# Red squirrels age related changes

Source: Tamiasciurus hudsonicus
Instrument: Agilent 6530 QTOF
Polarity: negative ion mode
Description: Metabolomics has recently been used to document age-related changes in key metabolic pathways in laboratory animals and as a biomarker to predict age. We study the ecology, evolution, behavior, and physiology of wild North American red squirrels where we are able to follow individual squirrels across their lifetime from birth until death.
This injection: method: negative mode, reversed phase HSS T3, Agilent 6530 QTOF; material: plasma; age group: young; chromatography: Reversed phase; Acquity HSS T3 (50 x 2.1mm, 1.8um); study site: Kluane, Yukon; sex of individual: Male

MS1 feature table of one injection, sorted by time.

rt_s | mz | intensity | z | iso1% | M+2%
1583 | 102.940 | 3.4e3 | - | - | -
1584 | 230.872 | 2.1e3 | - | - | -
1586 | 230.870 | 1.8e3 | - | - | -
1588 | 173.957 | 3.3e3 | - | - | -
1588 | 218.953 | 1.8e3 | - | - | -
1589 | 889.617 | 1.7e3 | 1 | 69 | 56
1589 | 818.629 | 5.6e3 | 1 | 55 | -
1589 | 967.632 | 2.0e3 | 1 | 67 | 21
1589 | 886.617 | 2.0e3 | - | - | -
1590 | 730.575 | 1.0e4 | 1 | 47 | 13
1590 | 899.646 | 4.9e3 | 1 | 48 | -
1590 | 821.631 | 3.6e3 | 1 | 59 | 43
1590 | 798.563 | 2.9e3 | 1 | 50 | -
1590 | 917.602 | 1.9e3 | 1 | 56 | 33
1590 | 102.954 | 2.5e3 | - | - | -
1591 | 780.591 | 3.7e3 | 1 | 49 | 19
1592 | 102.934 | 3.3e3 | - | - | -
1592 | 138.894 | 1.9e3 | - | - | -
1593 | 164.922 | 1.9e3 | - | - | -
1595 | 750.535 | 1.9e3 | - | - | -
1596 | 173.958 | 3.2e3 | - | - | -
1596 | 231.931 | 2.1e3 | - | - | -
1596 | 834.625 | 4.9e3 | 1 | 46 | 15
1596 | 902.612 | 1.7e3 | - | - | -
1597 | 925.664 | 4.6e3 | 1 | 57 | 20
1597 | 640.589 | 1.9e3 | 1 | 54 | -
1598 | 726.536 | 5.3e3 | 1 | 62 | 21
1598 | 630.561 | 4.6e3 | 1 | 45 | 47
1598 | 207.923 | 2.4e3 | - | - | -
1598 | 993.650 | 2.2e3 | 1 | 55 | 25
1598 | 915.633 | 1.7e3 | 1 | 70 | 58
1598 | 847.646 | 3.7e3 | 1 | 63 | 51
1599 | 173.926 | 5.6e3 | - | - | -
1603 | 768.565 | 2.5e3 | 1 | 50 | -
1603 | 684.615 | 7.8e3 | 1 | 43 | 12
1605 | 230.870 | 2.3e3 | - | - | -
1605 | 479.320 | 2.0e3 | - | - | -
1607 | 629.491 | 2.8e3 | 1 | 40 | 51
1611 | 738.535 | 3.5e3 | 1 | 63 | 27
1611 | 642.561 | 2.7e3 | 1 | 50 | 49
1611 | 780.590 | 3.1e3 | 1 | 48 | 19
1612 | 230.872 | 1.9e3 | - | - | -
1613 | 860.639 | 4.2e3 | - | - | -
1613 | 102.954 | 2.2e3 | - | - | -
1614 | 173.928 | 5.1e3 | - | - | -
1614 | 861.643 | 2.1e3 | 1 | 44 | -
1615 | 796.577 | 4.1e3 | 1 | 53 | 33
1617 | 756.591 | 2.1e3 | 1 | 60 | -
1619 | 417.242 | 1.8e3 | - | - | -
1620 | 599.321 | 1.1e4 | 1 | 32 | -
1621 | 230.871 | 2.8e3 | - | - | -
1625 | 284.878 | 2.2e3 | - | - | -
1625 | 132.940 | 5.3e3 | - | - | -
1626 | 102.941 | 3.2e3 | - | - | -
1626 | 655.507 | 7.9e3 | 1 | 45 | 46
1626 | 473.283 | 6.3e3 | 1 | 36 | 10
1626 | 665.537 | 2.4e3 | 1 | 50 | -
1630 | 835.647 | 2.0e3 | 1 | 54 | 42
1630 | 845.675 | 7.3e3 | 1 | 53 | 21
1630 | 913.663 | 2.3e3 | 1 | 65 | 26
1634 | 188.903 | 1.7e3 | - | - | -
1635 | 164.925 | 1.7e3 | - | - | -
1636 | 102.940 | 3.2e3 | - | - | -
1639 | 910.655 | 3.7e3 | 1 | 67 | 24
1640 | 115.921 | 3.0e3 | - | - | -
1646 | 205.840 | 2.5e3 | - | - | -
1646 | 164.922 | 1.8e3 | - | - | -
1646 | 886.654 | 9.8e3 | 1 | 53 | 19
1646 | 954.642 | 2.8e3 | 1 | 70 | 28
1646 | 876.627 | 2.2e3 | - | - | -
1648 | 784.577 | 6.1e3 | 1 | 56 | 21
1648 | 688.602 | 2.0e3 | 1 | 52 | 48
1654 | 666.605 | 6.7e3 | 1 | 50 | 14
1662 | 164.924 | 2.0e3 | - | - | -
1662 | 135.896 | 2.0e3 | - | - | -
1665 | 489.278 | 3.6e3 | - | - | -
1667 | 682.591 | 2.6e3 | 1 | 55 | 44
1667 | 778.566 | 5.6e3 | 1 | 61 | -
1667 | 692.619 | 1.8e3 | 1 | 48 | -
1678 | 849.664 | 2.3e3 | - | - | -
1679 | 859.692 | 7.0e3 | 1 | 54 | 20
1679 | 927.679 | 2.3e3 | - | - | -
1692 | 754.566 | 5.0e3 | 1 | 63 | 23
1692 | 658.592 | 2.3e3 | 1 | 52 | 37
1698 | 218.959 | 1.7e3 | - | - | -
1699 | 230.871 | 2.7e3 | - | - | -
1699 | 102.944 | 3.0e3 | - | - | -
1700 | 712.646 | 2.6e3 | 1 | 47 | -
1701 | 702.618 | 4.0e3 | 1 | 49 | 51
1708 | 680.620 | 3.0e3 | 1 | 55 | 18
1709 | 766.566 | 1.0e4 | 1 | 58 | 22
1709 | 670.592 | 5.2e3 | 1 | 53 | 44
1711 | 493.336 | 2.5e3 | - | - | -
1711 | 173.928 | 4.0e3 | - | - | -
1712 | 101.025 | 2.6e3 | - | - | -
1719 | 101.024 | 2.7e3 | 1 | 11 | -
1720 | 164.925 | 2.0e3 | - | - | -
1726 | 164.921 | 1.9e3 | - | - | -
1736 | 226.976 | 1.7e3 | - | - | -
1737 | 810.531 | 1.7e3 | 1 | 53 | -
